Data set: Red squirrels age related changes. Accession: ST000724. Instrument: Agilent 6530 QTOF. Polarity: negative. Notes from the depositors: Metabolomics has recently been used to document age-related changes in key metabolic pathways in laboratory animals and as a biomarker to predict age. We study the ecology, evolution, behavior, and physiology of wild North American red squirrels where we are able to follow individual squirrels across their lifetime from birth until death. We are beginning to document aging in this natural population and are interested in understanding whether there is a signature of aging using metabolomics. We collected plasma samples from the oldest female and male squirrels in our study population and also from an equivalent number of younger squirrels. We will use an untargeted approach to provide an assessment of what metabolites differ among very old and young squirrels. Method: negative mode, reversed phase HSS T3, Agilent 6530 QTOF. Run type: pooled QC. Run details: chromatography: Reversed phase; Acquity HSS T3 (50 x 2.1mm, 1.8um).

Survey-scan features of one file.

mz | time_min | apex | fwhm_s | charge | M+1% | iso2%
180.973 | 0.16 | 1.4e3 | 25 | - | - | -
164.932 | 0.17 | 1.3e3 | 4 | - | - | -
195.811 | 0.48 | 2.2e3 | 3 | - | - | -
199.806 | 0.48 | 1.6e3 | 3 | - | - | -
259.816 | 0.48 | 1.4e3 | 3 | - | - | -
164.836 | 0.49 | 3.2e3 | 4 | - | - | -
197.808 | 0.49 | 2.5e3 | 3 | - | - | -
164.929 | 0.50 | 3.4e3 | 5 | - | - | -
402.917 | 0.51 | 7.0e3 | 2 | - | - | -
278.909 | 0.51 | 3.9e3 | 2 | - | - | -
388.939 | 0.51 | 3.6e3 | 2 | - | - | -
304.913 | 0.51 | 3.4e3 | 3 | - | - | -
322.942 | 0.51 | 3.4e3 | 2 | - | - | -
418.895 | 0.51 | 2.6e3 | 2 | - | - | -
252.903 | 0.51 | 1.9e3 | 3 | - | - | -
130.966 | 0.51 | 1.4e3 | 2 | - | - | -
114.989 | 0.51 | 7.4e3 | 4 | 1 | 17 | 15
386.940 | 0.51 | 7.4e3 | 3 | - | - | -
264.928 | 0.51 | 6.4e3 | 2 | - | - | -
263.931 | 0.51 | 3.2e3 | 2 | - | - | -
404.915 | 0.51 | 2.9e3 | 2 | - | - | -
290.936 | 0.51 | 2.6e3 | 2 | - | - | -
376.911 | 0.51 | 2.5e3 | 2 | - | - | -
246.959 | 0.51 | 2.5e3 | 2 | - | - | -
516.896 | 0.51 | 2.0e3 | 3 | - | - | -
394.890 | 0.51 | 1.7e3 | 3 | - | - | -
265.928 | 0.51 | 1.6e3 | 2 | - | - | -
244.963 | 0.51 | 1.6e3 | 2 | - | - | -
340.947 | 0.52 | 6.1e3 | 2 | - | - | -
356.923 | 0.52 | 5.0e3 | 2 | - | - | -
216.937 | 0.52 | 4.7e3 | 2 | - | - | -
410.931 | 0.52 | 2.9e3 | 2 | - | - | -
342.945 | 0.52 | 2.5e3 | 2 | - | - | -
372.903 | 0.52 | 1.7e3 | 2 | - | - | -
242.943 | 0.53 | 7.1e3 | 3 | - | - | -
310.931 | 0.53 | 5.9e3 | 3 | - | - | -
500.918 | 0.53 | 3.5e3 | 2 | - | - | -
560.884 | 0.53 | 3.3e3 | 2 | - | - | -
614.895 | 0.53 | 2.1e3 | 2 | - | - | -
463.041 | 0.53 | 1.5e3 | 2 | - | - | -
